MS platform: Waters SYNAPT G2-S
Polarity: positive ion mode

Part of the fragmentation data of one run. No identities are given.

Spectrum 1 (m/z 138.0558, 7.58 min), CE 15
124.3223	4
136.0424	15
138.0558	100

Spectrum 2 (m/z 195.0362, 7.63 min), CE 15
107.0477	68
116.9668	87
117.0684	34
130.0659	100
135.0260	48
141.0546	82
151.0522	57
152.0579	68
155.0758	41
179.1526	41

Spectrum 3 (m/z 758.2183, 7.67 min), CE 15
147.0662	31
221.0851	39
281.0516	100
282.0516	38
341.0158	60
341.0232	21
355.0695	23
415.0363	20
429.0870	21
503.1030	28

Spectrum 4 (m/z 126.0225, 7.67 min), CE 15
119.8171	100
120.4761	86

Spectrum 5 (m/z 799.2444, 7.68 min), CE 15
201.9304	75
201.9357	46
223.0687	56
287.1753	43
511.8956	49
514.4152	100
567.1597	40
600.1539	64
711.1580	39
790.9591	78

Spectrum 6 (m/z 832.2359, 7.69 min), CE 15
149.0460	16
194.9145	15
207.0350	16
221.0849	37
281.0499	49
282.0535	18
341.0194	26
355.0699	100
356.0660	16
356.0742	16

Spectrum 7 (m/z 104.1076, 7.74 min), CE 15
100.8333	32
104.1075	100

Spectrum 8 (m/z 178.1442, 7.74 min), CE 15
110.0149	23
120.9820	53
122.9829	100
151.1265	39
162.0523	39
162.0964	34
166.1357	32
166.1499	91
174.1873	32
178.1405	26

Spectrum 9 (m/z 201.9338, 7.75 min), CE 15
106.9264	41
120.9328	76
133.0645	59
143.0401	100
144.0576	61
159.1047	54
161.9517	62
163.9669	59
175.2203	100
189.1016	65

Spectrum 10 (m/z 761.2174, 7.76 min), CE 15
147.0649	26
201.9316	51
221.0849	38
223.0815	26
281.0497	100
282.0526	45
283.0468	41
341.0209	33
343.0150	30
417.0302	31

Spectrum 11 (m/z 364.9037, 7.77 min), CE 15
156.9927	65
201.9339	71
203.9275	50
207.1480	54
236.2369	81
295.9409	71
309.1900	56
314.9235	88
324.3253	100
339.0010	54

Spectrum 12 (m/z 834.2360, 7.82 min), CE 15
207.0323	57
221.0853	91
281.0506	76
282.0540	66
283.0479	46
326.9645	41
355.0659	92
355.0734	79
356.0692	90
357.0660	100

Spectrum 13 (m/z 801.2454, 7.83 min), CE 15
117.0708	20
184.0754	65
201.9339	100
216.1232	22
316.9834	40
547.8608	26
619.4673	33
650.1350	20
693.5331	21
701.7487	27

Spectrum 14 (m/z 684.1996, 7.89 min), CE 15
147.0667	30
207.0318	34
221.0820	18
266.9989	36
281.0497	23
341.0171	100
342.0145	29
355.0687	36
429.0865	50
430.0861	22

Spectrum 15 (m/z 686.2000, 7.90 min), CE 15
207.0318	47
221.0845	78
341.0134	74
341.0217	59
342.0161	100
344.0128	52
355.0701	46
356.0679	45
429.0895	56
431.0856	71

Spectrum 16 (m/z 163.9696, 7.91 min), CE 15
103.0064	93
122.9820	100
130.8276	50
149.1101	52

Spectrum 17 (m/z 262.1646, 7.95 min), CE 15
108.8858	9
113.0294	5
122.0718	100
126.0375	9
129.0781	5
143.0201	8
144.0476	74
144.1027	6
225.1134	6
262.1613	7

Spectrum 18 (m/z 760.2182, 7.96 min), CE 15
147.0670	25
221.0866	23
222.0860	15
281.0509	100
282.0478	19
282.0575	14
283.0495	34
341.0157	27
342.0155	19
505.1080	14

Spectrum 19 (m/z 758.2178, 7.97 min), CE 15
147.0661	19
221.0852	15
266.9966	13
281.0514	100
282.0542	18
283.0495	17
326.9676	16
341.0183	44
342.0190	16
503.1035	17

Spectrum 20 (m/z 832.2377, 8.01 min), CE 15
147.0658	14
221.0839	41
266.9977	23
281.0505	60
283.0495	11
341.0155	24
355.0689	100
356.0636	16
356.0718	15
357.0662	22

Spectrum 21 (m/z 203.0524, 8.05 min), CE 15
120.9776	41
121.0284	35
134.1197	60
135.9464	25
144.1022	100
158.8049	26
161.9521	27
163.9680	99
188.0816	53
190.0891	43

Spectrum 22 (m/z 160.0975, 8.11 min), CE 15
100.9716	9
102.0542	14
103.9524	11
118.0643	6
118.0873	8
120.9839	14
122.0700	12
134.0582	18
160.0981	100

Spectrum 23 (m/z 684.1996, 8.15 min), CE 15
147.0670	36
207.0325	43
221.0849	43
266.9967	31
281.0514	38
341.0109	32
341.0185	100
342.0190	59
355.0703	30
429.0861	69

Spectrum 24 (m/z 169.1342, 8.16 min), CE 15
126.1312	100
135.0889	100
169.1321	69

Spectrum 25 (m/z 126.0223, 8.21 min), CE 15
101.0054	100
106.9605	41
108.1365	43
111.0869	27
112.9039	46
119.8881	34

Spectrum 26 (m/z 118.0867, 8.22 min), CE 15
102.0921	100
118.0855	40

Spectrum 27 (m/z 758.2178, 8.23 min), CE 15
147.0663	27
207.0327	16
221.0846	27
281.0513	100
282.0527	25
283.0491	14
326.9657	17
341.0179	50
342.0161	16
758.2154	14

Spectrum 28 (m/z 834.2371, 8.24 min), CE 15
221.0845	40
266.9965	22
281.0491	48
282.0523	20
283.0459	25
341.0157	20
355.0692	100
356.0683	24
356.0783	15
357.0652	50

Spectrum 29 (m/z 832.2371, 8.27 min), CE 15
147.0647	24
221.0837	39
266.9984	24
281.0505	74
282.0502	18
341.0186	30
355.0690	100
356.0711	25
357.0658	12
429.0877	12

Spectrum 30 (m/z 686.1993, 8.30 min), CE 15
207.0321	85
208.0335	78
310.9634	35
341.0182	100
342.0190	79
343.0135	79
355.0691	50
357.0708	37
430.0887	71
686.1966	36

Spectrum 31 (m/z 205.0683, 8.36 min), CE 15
137.0779	9
148.0788	14
150.0919	9
162.0930	11
176.1030	28
177.1127	9
178.1230	31
192.1394	100
193.1434	14
193.1484	16

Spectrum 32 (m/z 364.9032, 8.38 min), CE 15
151.0574	45
201.9351	100
202.1693	45
203.0934	49
203.1520	47
208.0154	63
222.1290	60
307.2724	51
326.9659	88
335.2341	81

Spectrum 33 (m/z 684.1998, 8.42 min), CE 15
147.0654	22
207.0315	39
221.0855	23
266.9984	34
341.0174	100
342.0172	28
355.0700	31
400.9857	20
429.0875	38
430.0856	19

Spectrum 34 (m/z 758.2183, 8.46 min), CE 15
147.0661	13
207.0332	11
221.0830	21
281.0507	100
282.0541	14
283.0484	14
341.0182	36
342.0165	12
355.0707	13
415.0323	11

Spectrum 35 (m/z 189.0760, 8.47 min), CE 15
122.0953	26
128.1083	30
133.0114	52
145.0683	43
149.0460	33
151.0404	100
154.9275	26
160.0788	52
162.0937	41
187.0498	48

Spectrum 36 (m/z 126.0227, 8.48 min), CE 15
124.5311	100

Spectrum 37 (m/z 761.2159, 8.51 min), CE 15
147.0648	26
207.0326	46
221.0866	43
281.0492	100
282.0522	40
283.0488	87
326.9649	22
342.0140	27
343.0136	35
417.0357	40

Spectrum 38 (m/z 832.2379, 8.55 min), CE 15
147.0670	19
207.0331	17
221.0842	57
266.9997	32
281.0513	68
341.0156	18
355.0700	100
356.0701	35
415.0382	14
832.2360	22

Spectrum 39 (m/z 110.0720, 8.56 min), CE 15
106.4559	100

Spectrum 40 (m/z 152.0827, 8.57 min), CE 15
107.4459	15
108.0448	51
136.0167	100
140.0592	27

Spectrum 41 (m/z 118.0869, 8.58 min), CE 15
117.0723	100

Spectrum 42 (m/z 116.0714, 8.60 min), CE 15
102.0257	24
105.0366	28
105.6792	35
106.2789	29
109.9236	41
112.5142	100

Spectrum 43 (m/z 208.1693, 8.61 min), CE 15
124.0878	19
136.0762	20
137.0817	12
176.1076	32
177.1146	19
178.1239	11
192.1385	65
193.1476	100
194.1502	17
208.1720	97

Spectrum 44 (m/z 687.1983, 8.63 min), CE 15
147.0666	27
207.0314	39
266.9987	25
281.0533	26
341.0162	59
342.0240	45
343.0161	100
357.0628	26
429.0903	26
431.0848	45

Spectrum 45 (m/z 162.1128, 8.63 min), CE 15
118.0862	91
162.1140	100

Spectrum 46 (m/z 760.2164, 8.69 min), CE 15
147.0659	29
221.0839	44
281.0497	100
282.0486	38
282.0563	25
283.0486	38
341.0163	46
342.0164	33
343.0139	30
416.0365	17

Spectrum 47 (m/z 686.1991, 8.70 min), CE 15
207.0320	24
221.0846	64
341.0185	59
342.0166	100
343.0173	41
344.0149	29
355.0668	36
429.0866	27
431.0861	55
686.1995	32

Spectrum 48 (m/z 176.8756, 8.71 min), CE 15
120.0783	22
132.0803	31
135.0802	20
135.1066	26
149.1096	100
151.1195	60
165.0816	34
176.8746	79

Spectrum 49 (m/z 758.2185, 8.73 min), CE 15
147.0660	17
207.0322	21
221.0845	31
281.0505	100
282.0501	27
283.0477	20
341.0164	45
342.0168	16
429.0886	22
503.1051	13

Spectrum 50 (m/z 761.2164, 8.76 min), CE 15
147.0657	30
176.8762	100
221.0842	92
281.0453	44
281.0544	64
282.0506	76
283.0502	67
341.0100	38
343.0181	41
418.0317	35

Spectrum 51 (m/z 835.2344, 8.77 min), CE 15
176.8763	44
221.0849	88
267.9974	41
281.0512	100
282.0517	68
283.0450	43
355.0677	74
356.0721	78
357.0697	63
590.6065	45

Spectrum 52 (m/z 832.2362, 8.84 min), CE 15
147.0675	18
176.8750	22
221.0846	47
267.0006	33
281.0502	68
341.0173	33
355.0681	100
356.0714	31
357.0658	22
832.2398	14

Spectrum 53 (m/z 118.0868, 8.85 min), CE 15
106.6647	100

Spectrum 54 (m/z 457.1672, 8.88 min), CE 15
113.1078	9
127.0332	18
184.0903	100
185.0938	18
185.0994	12
186.0866	7
186.1056	25
230.0966	15
310.1174	7
326.1081	11

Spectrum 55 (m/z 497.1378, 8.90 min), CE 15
164.9884	25
176.8755	22
180.9837	23
182.9800	6
186.1069	32
208.9762	6
224.0636	8
268.0502	100
269.0539	17
270.0465	10

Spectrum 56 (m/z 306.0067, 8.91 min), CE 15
138.0542	28
144.0801	27
184.0907	100
184.0961	44
213.2399	38
218.9400	28
231.9750	42
265.0170	31
267.0022	28
271.9809	37

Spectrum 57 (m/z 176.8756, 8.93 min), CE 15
107.0519	42
108.8422	35
128.8909	51
137.0287	57
138.1146	41
143.0280	56
144.1357	35
154.1636	30
164.8845	30
176.8767	100

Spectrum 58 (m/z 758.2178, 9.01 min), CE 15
147.0662	22
207.0314	24
221.0848	25
281.0510	100
282.0527	37
326.9639	21
341.0158	42
355.0686	23
503.1059	21
758.2186	19

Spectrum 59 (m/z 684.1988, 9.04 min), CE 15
147.0654	24
207.0314	44
221.0851	24
266.9993	30
281.0504	26
341.0165	100
342.0171	33
355.0703	52
429.0840	40
429.0910	20

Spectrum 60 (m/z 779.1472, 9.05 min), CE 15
176.8753	34
178.8732	27
184.0740	10
454.6903	9
512.3287	8
572.7571	7
592.6160	17
741.9784	8
779.1386	62
779.1550	100
